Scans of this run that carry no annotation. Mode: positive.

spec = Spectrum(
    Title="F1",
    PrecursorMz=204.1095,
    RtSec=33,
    masses=np.array([98.0980,107.0689,111.0447,121.0989,127.0549,129.0522,133.0732,136.0305,139.0399,140.0679,148.0612,149.0878,158.1167,159.0348,159.1174,171.0396,174.0901,175.0114]),
    heights=np.array([34,17,51,18,12,12,17,22,21,14,21,17,100,15,24,22,18,13])
)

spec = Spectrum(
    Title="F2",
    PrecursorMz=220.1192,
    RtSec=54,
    masses=np.array([85.0682,87.0762,90.0550,116.0374,124.0740,133.0181,135.0455,173.1244,177.0225,177.0523,178.0024,178.9987,184.0957,184.9843,192.0629,202.1042,202.1484,220.1177]),
    heights=np.array([8,5,65,5,5,10,8,6,7,6,6,6,12,6,5,22,4,100])
)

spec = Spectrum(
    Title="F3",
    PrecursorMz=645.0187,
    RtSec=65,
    masses=np.array([249.0470,250.9109,316.1584,340.9153,363.2838,417.8799,422.0416,446.8743,463.3417,472.0043,492.0014,501.1032,530.0932,585.2336,596.5394,603.0405,607.4282,622.0179]),
    heights=np.array([64,50,57,50,52,70,64,86,75,43,55,52,59,66,61,73,100,50])
)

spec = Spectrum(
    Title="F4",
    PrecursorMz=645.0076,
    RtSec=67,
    masses=np.array([186.9524,257.9453,295.0269,344.0053,361.7646,369.9607,440.2416,442.3074,442.9461,456.9411,490.8864,517.9981,529.9350,550.4215,551.0449,573.1406,641.5148,645.0074]),
    heights=np.array([26,24,20,20,29,19,16,20,23,23,19,20,17,22,25,19,30,100])
)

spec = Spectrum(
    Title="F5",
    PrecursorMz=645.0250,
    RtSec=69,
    masses=np.array([187.9727,232.9556,245.0205,319.9556,371.0110,386.9778,395.4563,483.4243,496.0692,502.4306,545.9337,552.8022,584.0223,586.9459,603.0264,641.5039,642.9928,645.0202]),
    heights=np.array([49,51,51,47,47,57,94,55,51,62,53,70,51,64,51,98,57,100])
)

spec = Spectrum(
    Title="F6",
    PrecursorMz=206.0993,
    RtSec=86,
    masses=np.array([117.0560,117.0717,118.0693,120.0148,130.0093,130.0648,136.0721,136.9522,143.0750,144.0797,146.0607,146.9630,147.0646,155.0628,170.0565,188.0719,189.0744,189.0943]),
    heights=np.array([6,5,14,4,4,5,5,4,4,18,41,4,7,4,8,100,7,4])
)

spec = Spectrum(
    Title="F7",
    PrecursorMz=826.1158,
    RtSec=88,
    masses=np.array([171.1178,188.0711,205.0960,207.0928,270.9172,290.0065,368.9529,394.0461,446.3594,475.9926,477.9966,495.9987,514.5996,540.4182,558.0277,622.0316,623.0412,694.4520]),
    heights=np.array([10,37,28,8,7,9,8,17,8,10,12,9,8,9,14,100,19,11])
)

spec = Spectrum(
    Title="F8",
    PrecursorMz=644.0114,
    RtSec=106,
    masses=np.array([111.0472,228.8000,292.9392,304.9799,334.0206,336.7699,352.3230,373.9526,379.1519,414.4087,500.0051,526.8260,566.0366,584.8678,601.9612,622.0474,641.0010,644.0063]),
    heights=np.array([5,5,5,5,5,6,7,6,5,5,5,6,5,8,5,9,21,100])
)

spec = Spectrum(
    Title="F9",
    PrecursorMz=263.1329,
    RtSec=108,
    masses=np.array([151.0713,170.0832,178.0477,261.1315]),
    heights=np.array([2,2,3,100])
)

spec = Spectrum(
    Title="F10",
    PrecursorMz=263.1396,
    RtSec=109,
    masses=np.array([156.9887,204.9953,217.0230,225.0168,232.0567,235.1168,238.0384,261.1313]),
    heights=np.array([2,2,2,2,3,2,3,100])
)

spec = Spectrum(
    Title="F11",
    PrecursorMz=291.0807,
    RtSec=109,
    masses=np.array([117.0928,118.0876,128.0098,133.0186,156.1031,164.0644,177.0455,195.0558,207.0549,217.1244,247.1069,248.0961,265.0453,265.0809,266.9044,289.0870,289.2197,291.0792]),
    heights=np.array([6,6,9,8,5,6,16,6,7,7,6,6,5,5,7,100,8,80])
)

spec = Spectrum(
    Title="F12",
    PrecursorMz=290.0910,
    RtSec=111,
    masses=np.array([144.9588,154.0621,155.1229,186.0139,201.0672,212.1491,218.0803,228.2003,229.1287,231.0877,247.0842,249.0365,251.0766,275.9280,280.0904,280.1153,288.2069,290.0931]),
    heights=np.array([17,21,25,23,26,17,20,17,23,18,55,53,28,23,22,21,21,100])
)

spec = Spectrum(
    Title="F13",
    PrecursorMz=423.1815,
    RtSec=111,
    masses=np.array([111.0711,126.0431,153.0679,169.0982,177.0571,185.0934,199.9868,205.0814,219.1185,260.0052,261.1348,277.0511,281.1331,285.1134,361.2787,375.1321,378.9469,423.1846]),
    heights=np.array([5,9,5,6,6,6,5,6,5,5,38,6,5,5,5,7,5,100])
)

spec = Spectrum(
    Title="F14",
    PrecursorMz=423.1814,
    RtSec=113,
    masses=np.array([201.0947,206.9451,228.1124,234.0785,261.1326,308.9897,359.1207,361.8122,362.9048,363.2137,379.1452,381.0799,385.4106,402.1023,421.0677,421.0947,421.1618,423.1837]),
    heights=np.array([4,4,3,5,24,4,4,5,4,3,4,4,6,4,5,5,4,100])
)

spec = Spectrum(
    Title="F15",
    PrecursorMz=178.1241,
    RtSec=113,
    masses=np.array([91.0544,119.0494,125.8919,131.0046,131.0876,134.0625,136.9305,163.9776,178.1242]),
    heights=np.array([18,15,5,5,5,6,9,7,100])
)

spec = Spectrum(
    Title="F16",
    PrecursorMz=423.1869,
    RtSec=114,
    masses=np.array([144.0680,189.1194,268.0309,292.9927,295.2045,302.0578,308.0906,308.1376,313.2052,319.0454,376.1385,376.2270,382.0865,384.1360,395.9270,405.1886,421.1126,423.1828]),
    heights=np.array([8,7,7,6,6,7,6,7,7,9,7,7,7,7,12,7,16,100])
)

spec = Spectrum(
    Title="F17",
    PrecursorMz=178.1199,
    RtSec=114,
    masses=np.array([91.0535,97.9652,114.9705,119.0511,132.0028,134.0574,135.9717,142.0339,153.9649,154.9400,162.0602,176.0379,178.1228]),
    heights=np.array([9,6,6,34,12,5,7,15,10,9,9,11,100])
)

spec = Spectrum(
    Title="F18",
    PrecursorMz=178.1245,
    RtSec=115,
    masses=np.array([84.9592,91.0535,107.9518,112.0881,114.9720,119.0507,120.0451,128.0422,128.9573,131.0048,131.9269,142.8977,150.0228,178.1227]),
    heights=np.array([4,5,4,4,4,11,4,6,8,21,3,9,3,100])
)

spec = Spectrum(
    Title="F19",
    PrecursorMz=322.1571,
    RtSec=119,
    masses=np.array([93.0455,129.0692,153.0919,163.0196,163.0462,193.0000,231.0341,245.0326,245.2274,250.0499,284.0476,287.0753,291.7194,295.0421,303.1430,303.1861,304.1457,322.1562]),
    heights=np.array([6,5,5,5,5,6,7,5,5,5,5,6,7,7,100,9,25,25])
)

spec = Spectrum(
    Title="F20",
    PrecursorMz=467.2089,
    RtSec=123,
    masses=np.array([160.0256,164.1479,167.0862,221.0155,233.9821,261.2107,271.0067,272.0971,297.0262,305.0722,305.1548,306.1557,387.0597,405.1496,417.0655,433.0876,464.2112,467.2033]),
    heights=np.array([7,8,10,10,7,13,9,8,8,9,19,14,11,8,8,9,15,100])
)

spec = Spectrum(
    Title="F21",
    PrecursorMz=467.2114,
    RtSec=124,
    masses=np.array([85.0294,95.0836,131.9731,169.0713,203.1052,236.0934,239.0681,262.1233,273.0254,273.1151,305.0821,305.1612,306.1136,306.1631,464.2170,465.1410,465.2260,467.2078]),
    heights=np.array([5,6,5,7,5,5,5,5,5,6,5,21,5,5,12,11,7,100])
)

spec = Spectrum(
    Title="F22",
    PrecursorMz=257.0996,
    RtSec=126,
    masses=np.array([131.0057,146.1020,151.0950,157.0056,196.0915,207.1246,215.9185,248.0434,257.0991]),
    heights=np.array([5,7,7,7,6,6,8,5,100])
)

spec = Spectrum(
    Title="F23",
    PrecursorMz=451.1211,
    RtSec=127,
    masses=np.array([140.0642,151.0339,155.0648,186.1250,193.0445,198.0781,230.0869,270.0807,285.1223,286.8438,287.0442,332.1762,386.1222,431.2350,432.2137,449.1598,449.2005,451.1194]),
    heights=np.array([8,7,6,6,5,6,11,5,6,5,5,5,5,5,5,5,8,100])
)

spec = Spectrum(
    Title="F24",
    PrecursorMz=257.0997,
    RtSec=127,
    masses=np.array([89.0603,97.0716,126.0888,136.0960,140.0685,147.0320,205.0188,207.0255,210.1467,218.9762,222.1402,225.0913,229.0657,234.1520,239.1472,240.1589,253.0590,257.0982]),
    heights=np.array([4,5,3,4,5,4,6,3,3,3,5,4,3,3,6,3,4,100])
)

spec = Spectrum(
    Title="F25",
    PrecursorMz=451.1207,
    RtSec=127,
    masses=np.array([89.0616,132.0883,149.0813,168.0882,201.0308,245.0432,266.1143,285.0113,312.1175,321.1190,324.0353,337.0204,338.1245,389.1821,435.2039,449.1609,449.2551,451.1223]),
    heights=np.array([6,5,5,7,6,5,5,5,5,10,5,5,5,7,5,7,6,100])
)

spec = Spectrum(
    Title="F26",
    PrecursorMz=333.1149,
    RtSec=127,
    masses=np.array([132.1050,142.0870,164.0667,174.0939,178.0727,181.0996,185.1367,218.0838,219.0722,225.0842,235.0970,248.0570,260.0983,275.1049,277.0851,319.1467,322.1211,333.1185]),
    heights=np.array([7,6,7,9,5,7,5,7,7,6,6,6,7,8,7,7,6,100])
)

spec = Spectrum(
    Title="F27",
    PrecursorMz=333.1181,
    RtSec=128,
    masses=np.array([107.0495,123.0664,130.9993,131.9804,132.0331,133.0659,144.0900,163.0319,168.1019,189.0446,194.1632,211.0505,251.0841,257.0848,275.1146,280.2092,289.1065,333.1163]),
    heights=np.array([9,9,9,10,11,10,10,12,10,13,10,11,17,12,11,10,17,100])
)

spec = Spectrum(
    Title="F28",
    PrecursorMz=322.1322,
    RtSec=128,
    masses=np.array([83.0870,117.0598,132.0971,169.0511,184.0501,207.0710,223.1062,261.1348,262.1093,263.1339,276.9185,280.2992,283.8998,284.1648,301.1660,303.1354,320.1400,322.1343]),
    heights=np.array([4,4,3,4,3,4,3,3,4,4,6,3,3,5,3,5,100,28])
)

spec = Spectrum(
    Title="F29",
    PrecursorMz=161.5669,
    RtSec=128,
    masses=np.array([82.0168,113.0353,114.0419,117.0366,119.0026,119.0611,126.0432,127.0039,135.0481,136.0503,139.0535,145.0203,148.0574,149.0566]),
    heights=np.array([8,9,9,19,7,8,50,8,12,9,100,32,17,15])
)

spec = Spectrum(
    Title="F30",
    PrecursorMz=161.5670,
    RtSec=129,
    masses=np.array([84.9650,86.9773,89.0621,98.9616,100.9930,113.0297,117.0373,126.0439,134.9996,137.0108,139.0528,145.0161,146.0231,148.0546,149.0614]),
    heights=np.array([10,7,7,7,8,24,7,52,6,17,100,7,5,60,11])
)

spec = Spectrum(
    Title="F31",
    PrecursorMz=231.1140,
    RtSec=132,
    masses=np.array([86.0961,87.1009,105.0670,143.0742,154.0553,157.0942,158.0959,159.1011,167.0701,168.0783,179.0284,180.0402,188.0709,202.0926,214.0888,220.0979,224.0847,231.1110]),
    heights=np.array([9,10,12,15,16,9,100,18,18,38,9,10,22,10,25,10,9,63])
)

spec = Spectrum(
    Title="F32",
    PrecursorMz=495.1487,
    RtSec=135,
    masses=np.array([89.0646,121.0677,126.1041,130.0672,182.0766,228.0882,233.0692,270.1793,339.7132,345.1818,376.2062,382.0992,421.2181,433.1322,475.4356,477.1990,480.2263,495.1513]),
    heights=np.array([12,9,9,10,11,9,9,11,10,13,9,9,9,9,10,14,9,100])
)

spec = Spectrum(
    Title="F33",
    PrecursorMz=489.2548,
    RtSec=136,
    masses=np.array([89.0586,133.0852,177.1099,199.0758,260.1010,290.9235,299.0680,309.2007,312.9629,327.2038,328.1494,328.2018,369.9890,393.2071,393.8264,396.0929,409.1580,441.1516]),
    heights=np.array([22,21,23,9,8,10,8,8,8,100,13,22,8,50,8,11,11,10])
)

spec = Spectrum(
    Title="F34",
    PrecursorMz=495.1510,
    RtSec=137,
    masses=np.array([275.0562,303.7204,315.9999,327.0486,327.1444,358.2042,367.1052,371.1182,375.1966,376.2031,399.1129,436.3051,439.8896,492.2415,493.1225,493.1757,493.2320,495.1481]),
    heights=np.array([2,2,2,2,2,2,3,2,10,2,2,2,2,2,3,5,2,100])
)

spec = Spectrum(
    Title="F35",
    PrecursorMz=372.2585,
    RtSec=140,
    masses=np.array([89.0585,133.0851,137.0594,183.0769,185.0742,192.0981,194.0676,284.0450,288.9385,294.1608,327.2012,328.2140,346.2303,351.1845,353.1611,355.0895,370.1975,372.2598]),
    heights=np.array([34,26,7,9,8,8,7,9,8,8,85,22,9,10,10,7,9,100])
)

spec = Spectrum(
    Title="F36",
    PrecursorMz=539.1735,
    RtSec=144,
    masses=np.array([120.0862,209.0949,218.0759,243.1243,249.0628,295.1034,303.0278,330.1945,348.1136,419.2271,438.2419,439.2449,461.0253,500.4992,537.0541,537.1425,537.3440,539.1739]),
    heights=np.array([2,2,3,3,2,2,2,3,3,15,3,7,3,3,3,3,2,100])
)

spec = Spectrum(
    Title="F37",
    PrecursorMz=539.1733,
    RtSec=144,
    masses=np.array([142.9383,153.1320,197.0821,217.0509,266.0681,272.1290,322.0882,397.6552,398.1799,405.3249,419.2311,437.2306,439.2437,536.1193,536.2255,537.1465,537.2122,539.1755]),
    heights=np.array([3,2,2,2,2,2,3,3,2,2,11,3,4,3,2,3,2,100])
)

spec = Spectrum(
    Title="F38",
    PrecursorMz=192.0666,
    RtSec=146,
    masses=np.array([93.0699,118.0664,128.0513,128.8432,132.0463,146.0598,147.0635,168.9838,172.0579,174.0546,177.0360,190.0854,192.0638]),
    heights=np.array([4,4,19,4,3,100,8,4,7,29,2,4,11])
)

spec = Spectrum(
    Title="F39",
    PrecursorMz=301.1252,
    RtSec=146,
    masses=np.array([81.0700,82.0730,86.0937,94.0642,118.0851,129.1068,179.0167,197.1351,214.0601,215.0652,218.0900,222.1255,253.0363,271.1565,273.1060,279.3429,283.1863,301.1235]),
    heights=np.array([5,7,5,6,5,5,7,6,5,10,5,6,7,6,6,9,11,100])
)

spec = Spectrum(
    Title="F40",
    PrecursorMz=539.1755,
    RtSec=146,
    masses=np.array([101.0611,144.1692,187.1149,213.1222,239.0863,257.1572,282.1165,285.1013,305.1158,338.9724,353.1456,360.1643,368.1709,392.1429,419.2279,536.2732,537.2167,539.1735]),
    heights=np.array([4,4,4,4,5,4,4,4,4,4,4,5,4,4,16,5,5,100])
)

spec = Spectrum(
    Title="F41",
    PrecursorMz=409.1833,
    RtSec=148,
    masses=np.array([363.1647,407.1882,409.1831]),
    heights=np.array([3,100,72])
)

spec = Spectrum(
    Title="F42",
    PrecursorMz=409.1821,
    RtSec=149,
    masses=np.array([277.0922,349.1806,365.1576,407.1885,409.1838]),
    heights=np.array([2,4,1,65,100])
)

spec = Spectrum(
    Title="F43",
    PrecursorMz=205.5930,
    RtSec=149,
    masses=np.array([126.0431,137.0171,139.0530,145.0181,148.0573,160.9646,161.0647,163.0268,181.0383,183.0509,183.0775,184.0822,185.0804,189.0427]),
    heights=np.array([6,3,28,7,14,4,74,21,15,5,100,6,4,18])
)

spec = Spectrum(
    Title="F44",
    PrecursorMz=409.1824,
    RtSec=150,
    masses=np.array([349.1830,407.1886,409.1859]),
    heights=np.array([11,100,21])
)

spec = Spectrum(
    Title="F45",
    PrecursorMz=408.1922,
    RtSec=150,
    masses=np.array([349.1831,350.1859,408.1924]),
    heights=np.array([57,10,100])
)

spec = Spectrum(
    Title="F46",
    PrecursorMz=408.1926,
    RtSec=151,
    masses=np.array([349.1831,350.1866,408.1924]),
    heights=np.array([48,7,100])
)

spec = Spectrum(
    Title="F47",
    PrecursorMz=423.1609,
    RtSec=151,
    masses=np.array([87.0439,189.0428,207.0535,218.0797,233.0705,252.9227,271.0921,277.0946,305.1603,310.0788,363.1637,364.1643,365.1605,379.1663,382.1323,421.0965,421.1710,423.1619]),
    heights=np.array([3,3,2,3,2,3,3,2,4,2,17,4,5,3,2,3,100,64])
)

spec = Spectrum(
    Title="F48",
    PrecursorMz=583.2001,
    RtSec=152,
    masses=np.array([216.0798,216.1008,251.0806,275.1734,288.1516,327.0037,346.9600,394.1528,463.2534,468.9800,481.2672,483.2617,484.5291,491.0480,580.1923,580.9811,581.2245,583.1996]),
    heights=np.array([3,4,2,2,4,2,3,3,13,2,3,4,3,3,3,3,3,100])
)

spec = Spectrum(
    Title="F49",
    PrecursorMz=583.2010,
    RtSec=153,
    masses=np.array([97.0670,177.1546,221.1342,297.0541,319.8924,364.2446,364.9176,382.1390,409.1990,415.6574,463.2433,464.2616,482.2665,486.0876,523.2607,567.2935,581.1824,583.2001]),
    heights=np.array([6,7,10,6,6,6,7,6,9,8,7,8,12,6,6,10,7,100])
)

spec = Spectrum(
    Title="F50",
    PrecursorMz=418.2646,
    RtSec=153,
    masses=np.array([83.0500,87.0443,89.0582,103.0396,163.0410,190.0919,219.1286,247.0307,261.0299,301.1046,313.0492,327.1971,350.9732,353.1914,363.1587,399.1805,416.2061,418.2605]),
    heights=np.array([24,40,45,100,32,22,42,23,28,26,23,31,23,23,23,47,53,23])
)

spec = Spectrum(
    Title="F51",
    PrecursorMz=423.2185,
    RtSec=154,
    masses=np.array([131.0667,160.0824,185.0420,203.9458,240.0931,263.0569,280.9894,296.9719,304.1180,305.2682,313.1342,322.7005,363.1653,379.4080,408.0838,421.1691,421.2275,423.2197]),
    heights=np.array([6,6,9,5,9,5,6,5,7,6,7,5,12,8,6,40,6,100])
)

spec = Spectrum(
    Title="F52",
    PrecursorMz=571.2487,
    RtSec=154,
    masses=np.array([109.0081,113.0259,155.0779,229.1098,234.0730,234.1160,240.1152,252.0812,347.0058,434.9984,437.2374,438.2444,481.2589,482.2693,568.1883,569.2089,569.2774,571.2477]),
    heights=np.array([8,7,7,9,6,7,8,6,6,7,18,9,47,7,6,7,100,53])
)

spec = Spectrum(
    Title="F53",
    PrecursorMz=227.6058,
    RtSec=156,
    masses=np.array([119.1481,126.0451,139.0519,145.0170,148.0622,152.0594,160.0606,161.0103,161.0659,163.0274,174.0715,181.0383,183.0777,189.0436,196.0857,205.0907,207.0542,225.0641]),
    heights=np.array([5,11,27,14,4,8,4,6,63,40,6,14,60,22,12,100,64,6])
)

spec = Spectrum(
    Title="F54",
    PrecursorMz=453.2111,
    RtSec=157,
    masses=np.array([393.2095,394.2132,451.2148,453.2125]),
    heights=np.array([14,2,100,12])
)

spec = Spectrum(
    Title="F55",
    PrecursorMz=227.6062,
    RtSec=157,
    masses=np.array([126.0452,129.0508,136.1169,139.0528,145.0153,146.0223,148.0547,154.8987,161.0662,162.0658,163.0280,181.0405,181.9488,183.0796,189.0444,205.0914,207.0548,207.0914]),
    heights=np.array([6,9,6,24,24,8,6,6,31,7,24,21,6,51,15,100,22,9])
)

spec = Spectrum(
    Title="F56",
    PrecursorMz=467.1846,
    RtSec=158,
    masses=np.array([95.0869,131.0876,189.0454,212.0939,222.0302,223.0238,251.0830,283.0501,291.1136,299.0578,301.1403,317.0653,387.2625,407.1902,408.1942,458.3651,465.1938,467.1835]),
    heights=np.array([3,3,4,3,3,3,4,3,4,4,4,3,3,13,3,3,94,100])
)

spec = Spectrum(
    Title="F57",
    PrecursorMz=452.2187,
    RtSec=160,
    masses=np.array([109.0666,147.1419,149.0655,168.0447,176.0758,235.0470,253.1624,254.2731,260.0924,295.6776,300.0209,305.1026,333.0788,393.2088,394.2150,395.2073,450.1549,452.2168]),
    heights=np.array([4,5,3,3,4,4,4,6,3,4,4,3,5,59,10,4,5,100])
)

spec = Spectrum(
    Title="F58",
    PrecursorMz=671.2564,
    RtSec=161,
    masses=np.array([148.0508,177.9518,186.0936,320.0735,322.9501,387.7073,397.1307,399.6608,400.8939,421.0400,551.3024,553.3044,569.3056,570.3183,571.3051,581.6713,669.3417,671.2562]),
    heights=np.array([5,5,9,5,6,6,5,7,6,6,30,9,17,7,9,5,7,100])
)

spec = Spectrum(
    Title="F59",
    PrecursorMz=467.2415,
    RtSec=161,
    masses=np.array([116.0682,150.0744,213.0675,240.9348,284.0912,306.8305,338.0706,363.1565,404.1811,407.1881,427.5242,449.0907,453.0169,458.1038,464.1703,465.1929,465.2505,467.2475]),
    heights=np.array([4,4,5,4,4,4,4,4,4,5,4,4,5,6,4,51,4,100])
)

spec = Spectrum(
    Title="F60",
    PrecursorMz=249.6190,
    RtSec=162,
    masses=np.array([139.0551,145.0179,152.0619,161.0653,163.0267,174.0737,177.0453,181.0368,183.0777,189.0434,196.0930,205.0907,207.0531,218.1009,225.0649,227.1051,228.1105,233.0706]),
    heights=np.array([14,30,3,36,13,9,4,7,33,21,7,33,35,5,7,100,4,36])
)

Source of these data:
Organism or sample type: Homo sapiens
Mass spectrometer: maXis impact HD
Material: stool (fecal swab)
Method: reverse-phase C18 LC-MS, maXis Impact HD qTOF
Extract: 90% ethanol-water
Data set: American Gut Phase 1 - Metabolomics
